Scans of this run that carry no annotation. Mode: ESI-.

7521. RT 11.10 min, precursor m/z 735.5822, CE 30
#mass/charge, Rel. Int.
210.7937, 999
210.7809, 448
281.8077, 117
142.1411, 112
52.9365, 112
167.0860, 103
58.0064, 99

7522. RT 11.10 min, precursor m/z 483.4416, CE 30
#mass/charge, Rel. Int.
483.4423, 999
467.3925, 322
210.7928, 241
141.9708, 198
59.0126, 187
262.9940, 179
210.7668, 179
130.0161, 176

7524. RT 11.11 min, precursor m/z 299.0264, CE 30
#mass/charge, Rel. Int.
299.0266, 999
211.2332, 705
282.9952, 654
211.2213, 175
123.0734, 82
218.7651, 80
226.1219, 80
226.7656, 76
215.0371, 75
59.0474, 72
229.2105, 71

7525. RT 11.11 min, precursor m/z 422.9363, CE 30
#mass/charge, Rel. Int.
278.2201, 999
194.1987, 875
50.9918, 820
138.8710, 779
69.0730, 709

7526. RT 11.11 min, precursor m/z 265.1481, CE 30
#mass/charge, Rel. Int.
265.1479, 999
96.9590, 165
74.9345, 61
198.1735, 56
178.1327, 54
82.9408, 54
82.9546, 54
65.9975, 52

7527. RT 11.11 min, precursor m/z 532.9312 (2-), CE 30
#mass/charge, Rel. Int.
210.5370, 999
302.6024, 282
210.5245, 194
185.2911, 93
603.9054, 93
516.1993, 93
252.6547, 87
82.2853, 84
239.2196, 84
767.1239, 83
713.4086, 80
81.3690, 79
120.6745, 78
123.7282, 77

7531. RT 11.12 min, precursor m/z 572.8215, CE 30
#mass/charge, Rel. Int.
118.0096, 999
54.0624, 974
200.8809, 921
62.0137, 894
290.3182, 856
89.0548, 823
60.9839, 759

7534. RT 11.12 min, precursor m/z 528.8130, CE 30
#mass/charge, Rel. Int.
93.0168, 999
400.1914, 592
521.9654, 480
182.7834, 427
371.7032, 422

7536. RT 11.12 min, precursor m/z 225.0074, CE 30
#mass/charge, Rel. Int.
225.0075, 999
211.1358, 168
208.9760, 148
211.1228, 145
206.8807, 28
125.0853, 26

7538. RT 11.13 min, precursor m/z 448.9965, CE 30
#mass/charge, Rel. Int.
211.0124, 999
211.0002, 390
239.0859, 103
259.2165, 103
194.0815, 102
164.0485, 102

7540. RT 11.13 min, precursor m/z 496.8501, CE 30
#mass/charge, Rel. Int.
481.4070, 999
59.0128, 649
389.4344, 506
120.1254, 502
66.0209, 495
228.2206, 477
269.3339, 450
232.9304, 446
74.9130, 422
97.9950, 387

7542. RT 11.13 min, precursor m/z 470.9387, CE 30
#mass/charge, Rel. Int.
210.8873, 999
210.8747, 396
93.0167, 133
248.8270, 125
150.1765, 112
189.8956, 105
56.8911, 99

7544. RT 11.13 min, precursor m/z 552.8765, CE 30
#mass/charge, Rel. Int.
210.8079, 999
172.8409, 100
177.0116, 85
52.0368, 84
399.7787, 83
420.2975, 82
129.0169, 81
531.1407, 80
381.0283, 77
98.0268, 77
297.9866, 77
143.9494, 73

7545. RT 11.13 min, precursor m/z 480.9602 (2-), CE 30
#mass/charge, Rel. Int.
210.6443, 999
302.5961, 312
451.4514, 246
210.6326, 148
409.3123, 145
302.6145, 119
421.5971, 102
646.8292, 87
604.0039, 87
129.2753, 85
806.6330, 84
86.0137, 83
202.4194, 79
102.6920, 78

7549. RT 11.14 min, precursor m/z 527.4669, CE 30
#mass/charge, Rel. Int.
527.4662, 999
210.9772, 675
93.0167, 441
210.9682, 310
210.9921, 243
507.4609, 120
429.9747, 79
288.1719, 72
342.7726, 71

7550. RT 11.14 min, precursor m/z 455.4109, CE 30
#mass/charge, Rel. Int.
455.4113, 999
59.0127, 165
275.1909, 132
408.3525, 124
84.0506, 120
389.9329, 119
384.1581, 117
116.0041, 110
112.9987, 102

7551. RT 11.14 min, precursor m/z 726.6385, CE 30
#mass/charge, Rel. Int.
61.9872, 999
100.9330, 118
146.8950, 111
219.2121, 110
316.3806, 105
70.0033, 100
701.5474, 95
74.9965, 94
210.2651, 93
255.3114, 93
275.8368, 92
57.0385, 86
115.0417, 85
116.0351, 80

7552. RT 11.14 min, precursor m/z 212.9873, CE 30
#mass/charge, Rel. Int.
128.0092, 999
168.9888, 445
118.9233, 214
112.9846, 106
152.9855, 56
168.1129, 55
169.1234, 54
163.1391, 47
50.0725, 44
166.9933, 43
100.8748, 39

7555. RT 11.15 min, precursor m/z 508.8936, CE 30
#mass/charge, Rel. Int.
210.8568, 999
59.0128, 259
210.8450, 170
162.0739, 95
57.9202, 88
125.1073, 85
217.1965, 79

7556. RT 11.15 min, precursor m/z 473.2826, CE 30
#mass/charge, Rel. Int.
473.2827, 999
169.9452, 31
154.9127, 31
127.8489, 30
109.0763, 30
453.0535, 30

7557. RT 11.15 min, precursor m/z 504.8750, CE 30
#mass/charge, Rel. Int.
493.3229, 999
303.1293, 958
312.1158, 936
289.7008, 914
367.0883, 860
495.7664, 832
153.0878, 781

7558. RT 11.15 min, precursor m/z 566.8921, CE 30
#mass/charge, Rel. Int.
56.0224, 999
403.1394, 988
321.0481, 982
59.8960, 941
95.0214, 917
456.8356, 905
165.9389, 903
201.9868, 876
54.9926, 874
113.9708, 825
264.9270, 806

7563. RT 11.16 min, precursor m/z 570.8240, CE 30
#mass/charge, Rel. Int.
115.1189, 999
450.7178, 948
282.8499, 900
500.2053, 899
210.0752, 874
125.0240, 820
51.8954, 792
70.0588, 750

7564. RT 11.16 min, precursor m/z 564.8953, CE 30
#mass/charge, Rel. Int.
457.8651, 999
208.1427, 988
348.3195, 900
323.2744, 898
149.8725, 852
162.0622, 823
165.8592, 791
162.0391, 777

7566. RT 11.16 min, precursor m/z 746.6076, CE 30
#mass/charge, Rel. Int.
61.9872, 999
701.1722, 27
100.9324, 25
241.1456, 23
272.3279, 22
145.1406, 21
157.8488, 20

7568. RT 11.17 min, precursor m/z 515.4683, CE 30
#mass/charge, Rel. Int.
210.2374, 999
210.2246, 474
212.9693, 127
447.0011, 112
440.9464, 104
485.7478, 100
75.9158, 99
142.9934, 98
133.0495, 96
406.3205, 90
385.9128, 87
261.8828, 86

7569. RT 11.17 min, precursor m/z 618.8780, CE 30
#mass/charge, Rel. Int.
494.1789, 999
61.9873, 976
207.1988, 958
155.0689, 955
505.9730, 919
603.4083, 898
81.0363, 893
223.1339, 860
304.8635, 842
197.2223, 827

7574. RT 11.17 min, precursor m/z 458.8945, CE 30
#mass/charge, Rel. Int.
210.2072, 999
210.1945, 676
172.9906, 108
61.9909, 108
261.2569, 106
58.9600, 106
162.0892, 106
221.2330, 105
92.0652, 103
135.9100, 102
248.1012, 96
79.0028, 89
76.9452, 87

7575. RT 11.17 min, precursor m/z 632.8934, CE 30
#mass/charge, Rel. Int.
115.9198, 999
86.1158, 791
319.8248, 724
603.9617, 708
120.0534, 694
318.9073, 665
281.3514, 640
407.2678, 634
416.8708, 621
66.0990, 589
66.0272, 519

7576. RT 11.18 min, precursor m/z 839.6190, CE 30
#mass/charge, Rel. Int.
115.9197, 999
100.9325, 760
158.9751, 690
415.8654, 175
775.8038, 174
519.3670, 169
239.8882, 163
100.9292, 150
90.9298, 149
214.1193, 147
265.1462, 146
102.0883, 135
129.8723, 134

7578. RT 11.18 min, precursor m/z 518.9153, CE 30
#mass/charge, Rel. Int.
415.7784, 999
97.0623, 902
381.0950, 894
309.0884, 890
237.7973, 845
56.0730, 791
162.0967, 781
187.7895, 776
508.6522, 771

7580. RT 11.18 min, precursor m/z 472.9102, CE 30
#mass/charge, Rel. Int.
210.8658, 999
210.8789, 934
139.9776, 166
295.2449, 160
441.4082, 148
68.0714, 137
77.0149, 135
75.0059, 135

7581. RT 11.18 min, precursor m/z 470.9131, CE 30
#mass/charge, Rel. Int.
93.0166, 999
123.1426, 793
98.8771, 752
236.9942, 649
262.1537, 615

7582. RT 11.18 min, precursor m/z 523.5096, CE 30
#mass/charge, Rel. Int.
59.0128, 999
523.5103, 953
493.4938, 343
484.5067, 330
470.7688, 304
86.0890, 294
61.9871, 292
145.1707, 290
380.3807, 288
119.9725, 258
91.9441, 256
52.9579, 241

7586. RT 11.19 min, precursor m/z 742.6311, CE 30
#mass/charge, Rel. Int.
61.9872, 999
210.2429, 949
210.2301, 719
210.2218, 231
281.2480, 220
587.2134, 150
566.2051, 135
112.1480, 121
162.1158, 119
195.1440, 112
305.3123, 109
603.9666, 108
330.9106, 106
75.0910, 94

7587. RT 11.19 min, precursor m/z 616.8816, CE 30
#mass/charge, Rel. Int.
214.2272, 999
158.9747, 269
76.0744, 258
100.9326, 256
316.0877, 236
50.9161, 228
350.7786, 228
62.0899, 226
445.6803, 225
446.0688, 223
162.9980, 223

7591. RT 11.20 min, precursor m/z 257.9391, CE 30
#mass/charge, Rel. Int.
257.9389, 999
210.9595, 146
210.9722, 81
128.0091, 47
95.9143, 23
218.0448, 21
57.9118, 21
56.0879, 20
141.0567, 20

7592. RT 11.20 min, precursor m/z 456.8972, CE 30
#mass/charge, Rel. Int.
212.1231, 999
93.0170, 130
148.9510, 117
454.0278, 112
93.9415, 107
117.9438, 106
251.8086, 106
279.8394, 105
126.1122, 102

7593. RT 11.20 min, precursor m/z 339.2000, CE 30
#mass/charge, Rel. Int.
339.2000, 999
122.8318, 33
268.9721, 32
264.9377, 31
115.8773, 31

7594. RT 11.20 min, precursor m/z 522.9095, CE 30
#mass/charge, Rel. Int.
59.0128, 999
224.0137, 753
362.0971, 709
87.0677, 674
181.9455, 648
91.0210, 642
247.9498, 619
61.9202, 577
110.8502, 560
315.7835, 556
94.9331, 549
54.9966, 518

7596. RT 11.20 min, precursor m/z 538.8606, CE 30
#mass/charge, Rel. Int.
225.9029, 999
484.5717, 933
70.9300, 878
59.0126, 816
117.0365, 789
149.0175, 770
157.0759, 754

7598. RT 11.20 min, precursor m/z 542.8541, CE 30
#mass/charge, Rel. Int.
224.9542, 999
485.7533, 988
250.0660, 963
81.1130, 904
208.0878, 893
336.1455, 871
358.8444, 852
65.0692, 842

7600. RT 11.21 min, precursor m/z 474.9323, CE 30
#mass/charge, Rel. Int.
210.8330, 999
162.1435, 585
164.0653, 573
92.9925, 555
260.0030, 544
82.9375, 533
187.8424, 518
240.2271, 480
84.0324, 472

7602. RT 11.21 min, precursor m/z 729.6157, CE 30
#mass/charge, Rel. Int.
325.3333, 999
480.9086, 916
167.0613, 908
380.9364, 808
470.1223, 799
393.4651, 798
416.7845, 797
155.1919, 779
409.7354, 738

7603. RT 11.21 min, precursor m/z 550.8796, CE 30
#mass/charge, Rel. Int.
289.2020, 999
224.0003, 983
62.0111, 969
308.2745, 950
153.0576, 931
441.3377, 929
54.8959, 831

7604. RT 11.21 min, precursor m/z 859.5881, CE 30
#mass/charge, Rel. Int.
115.9197, 999
158.9747, 908
100.9326, 758
790.5023, 61
155.0594, 56
101.8878, 55
75.0055, 55
472.1094, 54
316.8367, 54
60.0378, 51
67.9100, 47
59.9269, 44

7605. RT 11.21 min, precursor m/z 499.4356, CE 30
#mass/charge, Rel. Int.
499.4353, 999
93.0167, 504
479.4298, 187
158.1399, 64
54.0545, 62
141.1700, 58
253.9500, 57

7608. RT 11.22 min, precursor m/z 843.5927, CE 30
#mass/charge, Rel. Int.
115.9197, 999
158.9746, 669
100.9326, 634
61.9873, 52
321.3922, 45
560.6452, 42
473.2710, 42
416.7285, 40
522.3819, 39
684.1335, 37
753.7037, 35
118.0270, 34
337.3490, 34
106.8982, 34

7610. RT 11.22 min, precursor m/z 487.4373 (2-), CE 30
#mass/charge, Rel. Int.
210.2114, 999
210.1991, 392
302.5954, 348
782.0844, 88
68.4519, 79
400.4622, 76
206.0526, 75
188.8351, 73
195.2727, 72
116.3396, 71

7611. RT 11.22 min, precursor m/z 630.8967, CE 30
#mass/charge, Rel. Int.
100.9327, 999
115.9198, 733
158.9748, 571
297.1821, 501
448.4299, 499
392.0030, 475
105.9117, 453
67.0071, 427

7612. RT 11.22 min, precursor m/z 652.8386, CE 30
#mass/charge, Rel. Int.
115.9199, 999
158.9750, 731
100.9327, 666
139.1029, 408
133.9928, 380
492.4228, 374
491.6736, 361
561.2789, 350
97.9925, 321

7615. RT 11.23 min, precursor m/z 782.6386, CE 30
#mass/charge, Rel. Int.
168.0425, 999
722.6171, 600
78.9579, 344
762.9614, 69
666.8517, 64
410.1044, 62
738.4459, 60
392.2507, 59
497.7177, 58
322.8674, 57
465.7534, 57
152.9941, 56
451.7716, 53
123.0058, 53

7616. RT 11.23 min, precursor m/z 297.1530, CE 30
#mass/charge, Rel. Int.
297.1530, 999
281.0153, 46
264.9849, 32
232.9239, 28
72.9106, 15

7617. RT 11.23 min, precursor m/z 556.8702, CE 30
#mass/charge, Rel. Int.
93.0166, 999
438.4010, 768
471.3039, 754
417.2478, 725
369.3080, 717
297.8145, 689
553.7413, 665
214.9991, 664
490.4642, 658
307.3555, 644
58.8942, 601

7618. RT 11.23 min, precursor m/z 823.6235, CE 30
#mass/charge, Rel. Int.
115.9196, 999
158.9745, 807
100.9326, 755
139.0063, 243
583.9613, 176
372.1692, 166
302.8671, 157
310.0344, 150
61.9130, 146
99.9604, 137

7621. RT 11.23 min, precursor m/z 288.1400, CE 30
#mass/charge, Rel. Int.
245.0851, 999
202.0296, 158
116.9273, 148
277.2552, 107
215.7837, 106
78.9114, 106
93.9357, 105
53.0482, 105
173.1648, 103
109.0384, 101
160.1851, 96

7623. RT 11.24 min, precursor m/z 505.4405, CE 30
#mass/charge, Rel. Int.
162.1517, 999
382.8603, 960
227.8168, 898
199.1938, 812
288.0210, 782
187.9538, 781
87.9059, 747
84.0535, 744
185.8827, 700

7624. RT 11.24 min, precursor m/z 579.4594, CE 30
#mass/charge, Rel. Int.
321.0206, 999
529.9785, 972
402.1925, 866
128.9306, 809
80.9283, 790
56.0858, 784
53.9778, 756
64.0891, 746

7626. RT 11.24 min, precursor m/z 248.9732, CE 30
#mass/charge, Rel. Int.
248.9731, 999
210.7996, 5

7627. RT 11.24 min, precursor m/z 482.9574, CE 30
#mass/charge, Rel. Int.
59.0127, 999
467.3913, 731
454.1335, 574

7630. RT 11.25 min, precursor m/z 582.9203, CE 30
#mass/charge, Rel. Int.
367.8440, 999
555.5809, 951
178.8249, 943
91.0208, 942
264.9172, 880
314.0218, 876
466.3549, 835
271.7547, 801
486.2411, 800
68.9702, 795
190.2309, 777
130.9902, 743
219.1185, 738
80.9698, 737

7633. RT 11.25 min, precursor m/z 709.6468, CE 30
#mass/charge, Rel. Int.
210.7657, 999
210.7782, 199
381.2146, 110
625.7065, 103
292.8032, 100
367.9583, 97
381.1876, 94
307.3810, 94
164.8194, 86
175.1671, 84
80.0431, 80

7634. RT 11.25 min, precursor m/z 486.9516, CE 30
#mass/charge, Rel. Int.
323.8227, 999
170.0154, 796
69.8988, 763

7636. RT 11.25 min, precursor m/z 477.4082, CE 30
#mass/charge, Rel. Int.
210.8332, 999
210.8123, 809
343.9944, 511
50.0235, 501
97.0731, 469
59.9824, 458
124.1333, 455
52.0489, 433

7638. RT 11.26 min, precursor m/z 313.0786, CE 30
#mass/charge, Rel. Int.
91.0210, 999
137.0850, 40

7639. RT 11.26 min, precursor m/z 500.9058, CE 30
#mass/charge, Rel. Int.
210.9022, 999
210.8906, 137
93.0167, 114
80.1131, 91
53.9918, 88
128.0812, 88
66.9641, 86
134.8407, 86
309.1132, 86
86.0445, 79

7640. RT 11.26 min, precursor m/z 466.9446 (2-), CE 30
#mass/charge, Rel. Int.
210.7411, 999
423.4218, 768
437.4366, 445
210.7286, 348
302.5909, 244
302.6102, 193
87.0441, 190
659.7361, 136
210.7206, 122
535.5647, 108
309.5890, 104
163.0945, 102
69.7833, 101
502.3678, 101

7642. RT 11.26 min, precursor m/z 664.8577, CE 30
#mass/charge, Rel. Int.
115.9196, 999
100.9325, 602
396.9846, 390
287.0445, 389
255.0716, 366
396.7526, 352
352.0690, 332
56.9511, 324
61.0401, 290
70.0877, 269

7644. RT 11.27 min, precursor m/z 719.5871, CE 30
#mass/charge, Rel. Int.
61.9872, 999
429.7397, 518
375.7092, 426
551.7361, 404
455.8887, 397
115.0438, 359
261.8257, 329
61.0935, 321

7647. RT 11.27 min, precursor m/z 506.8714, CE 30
#mass/charge, Rel. Int.
317.1575, 999
162.1783, 967
113.0867, 809
173.1471, 779
195.0877, 708
301.1578, 705
115.9437, 700
51.9354, 679
113.9401, 615

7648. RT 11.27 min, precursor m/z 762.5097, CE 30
#mass/charge, Rel. Int.
61.9872, 999
255.2330, 147
327.2346, 54
283.2438, 39
264.2678, 27
100.9323, 27
431.0102, 26
538.9327, 26
508.6826, 26
365.4256, 26
669.6603, 25
587.0016, 24
388.2219, 24
94.8954, 23

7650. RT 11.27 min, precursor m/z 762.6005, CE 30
#mass/charge, Rel. Int.
61.9873, 999
255.2324, 156
283.2437, 78
196.0379, 49
700.0438, 44
225.9350, 34
556.0338, 30
103.0952, 29

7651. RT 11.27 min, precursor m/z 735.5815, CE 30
#mass/charge, Rel. Int.
532.5860, 999
620.9011, 853
415.9371, 832
665.7622, 813
342.7186, 777
523.9085, 757
271.7829, 754
181.2005, 674

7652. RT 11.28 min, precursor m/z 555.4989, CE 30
#mass/charge, Rel. Int.
555.4981, 999
213.0720, 718
93.0166, 562
162.1849, 151
55.9585, 122
387.1941, 120
259.8737, 116
207.2251, 108

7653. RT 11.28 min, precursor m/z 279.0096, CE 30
#mass/charge, Rel. Int.
128.0092, 999
210.7596, 460
232.9242, 121
162.1772, 64
202.2188, 59
208.8486, 52
56.9657, 51
95.9396, 49

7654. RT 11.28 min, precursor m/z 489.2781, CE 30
#mass/charge, Rel. Int.
283.1105, 999
214.5557, 261
302.6029, 158
214.5442, 142
210.7535, 99
379.3065, 85
391.6039, 84
106.6495, 76
54.1842, 75
77.5675, 75
96.2973, 74
57.5279, 70
97.4789, 69
82.1996, 68

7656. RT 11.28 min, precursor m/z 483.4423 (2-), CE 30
#mass/charge, Rel. Int.
483.4423, 999
213.3482, 286
865.8947, 65
448.3101, 60
302.6089, 57
75.6819, 56
915.9276, 53
467.3939, 53
302.5924, 53
87.1861, 51
164.0892, 51
147.8592, 51
111.2353, 50
77.4718, 48

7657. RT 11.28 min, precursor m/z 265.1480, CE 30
#mass/charge, Rel. Int.
265.1479, 999
96.9589, 168
101.0936, 42
241.8102, 38
61.0246, 33
239.9195, 33
107.8784, 31

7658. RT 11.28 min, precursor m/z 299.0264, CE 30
#mass/charge, Rel. Int.
299.0261, 999
282.9949, 928
125.0353, 88
157.1702, 83
86.8791, 80

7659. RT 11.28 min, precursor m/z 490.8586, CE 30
#mass/charge, Rel. Int.
162.1629, 999
188.9296, 797
356.7157, 743
405.7640, 741
55.0577, 730
75.9766, 724
382.0550, 649
121.9493, 641
172.1915, 623

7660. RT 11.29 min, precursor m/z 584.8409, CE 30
#mass/charge, Rel. Int.
210.3137, 999
214.5495, 722
214.5606, 680
302.5971, 564
210.3357, 528
115.9198, 479
93.0167, 356
182.5211, 323
105.2540, 320
210.2863, 313
65.4387, 296
162.8049, 280

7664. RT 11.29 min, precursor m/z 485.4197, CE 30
#mass/charge, Rel. Int.
485.4186, 999
93.0168, 343
61.9874, 169
268.0804, 167
480.7387, 162
381.8710, 151
384.0718, 150
95.0225, 146
83.0370, 139
221.0521, 135
409.0071, 134
62.0108, 132
279.1473, 127

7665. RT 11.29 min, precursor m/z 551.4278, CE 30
#mass/charge, Rel. Int.
91.0209, 999
59.0128, 893
162.1699, 738
73.0733, 732
304.3203, 728
451.9894, 726
112.9846, 690
232.9455, 686
304.0561, 663
64.9484, 611

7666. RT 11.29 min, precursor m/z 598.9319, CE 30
#mass/charge, Rel. Int.
210.2642, 999
140.9482, 333
77.9262, 310
155.0795, 285
96.0760, 284
142.9846, 279
107.9855, 249

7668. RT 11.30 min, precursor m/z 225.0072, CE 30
#mass/charge, Rel. Int.
225.0073, 999
211.1339, 337
208.9757, 186
211.1220, 45
179.0649, 33
126.0862, 30
136.9082, 28

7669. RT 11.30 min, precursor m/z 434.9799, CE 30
#mass/charge, Rel. Int.
302.5918, 999
64.7543, 295
57.4112, 262
66.4527, 255
411.0836, 249
376.3159, 247
90.4637, 246
71.5595, 245
53.3425, 244
65.6317, 234
68.8188, 218

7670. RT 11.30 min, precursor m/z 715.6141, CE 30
#mass/charge, Rel. Int.
699.7601, 999
196.2453, 804
127.0065, 763
64.0536, 671
76.0003, 667

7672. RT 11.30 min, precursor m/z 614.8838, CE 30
#mass/charge, Rel. Int.
210.2315, 999
210.2123, 365
464.7021, 300
91.0739, 276

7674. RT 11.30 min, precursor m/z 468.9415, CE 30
#mass/charge, Rel. Int.
59.0127, 999
237.0661, 870
453.3783, 747
227.0713, 732
424.4251, 726
457.3662, 719
446.0810, 716
170.8770, 649
145.8501, 644
162.1670, 641
180.0682, 629

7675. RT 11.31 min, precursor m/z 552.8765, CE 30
#mass/charge, Rel. Int.
210.8592, 999
91.0210, 99
59.0127, 89
204.0967, 83
519.9072, 81
57.0609, 81
249.1342, 73
159.1765, 71
314.2916, 69

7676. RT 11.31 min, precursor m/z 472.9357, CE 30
#mass/charge, Rel. Int.
106.9659, 999
272.3010, 910
82.0832, 878
109.1130, 753

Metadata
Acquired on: Thermo Q Exactive HF-X Orbitrap
Preparation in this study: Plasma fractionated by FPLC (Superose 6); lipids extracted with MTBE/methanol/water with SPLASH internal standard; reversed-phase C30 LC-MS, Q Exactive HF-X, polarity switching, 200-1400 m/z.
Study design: Lipidomics of plasma lipoprotein fractions separated by size exclusion chromatography from transgenic mice carrying human PNPLA3 I148M or wild-type PNPLA3. The aim is to compare triglyceride abundance across VLDL fractions to assess VLDL secretion differences.
Run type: pooled QC
Method: reversed phase C30, polarity switching
This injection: chromatography: Reversed phase; Thermo Accucore C30 (150 x 2.1 mm, 2.6 µm); sec fraction: QC Pool
Project: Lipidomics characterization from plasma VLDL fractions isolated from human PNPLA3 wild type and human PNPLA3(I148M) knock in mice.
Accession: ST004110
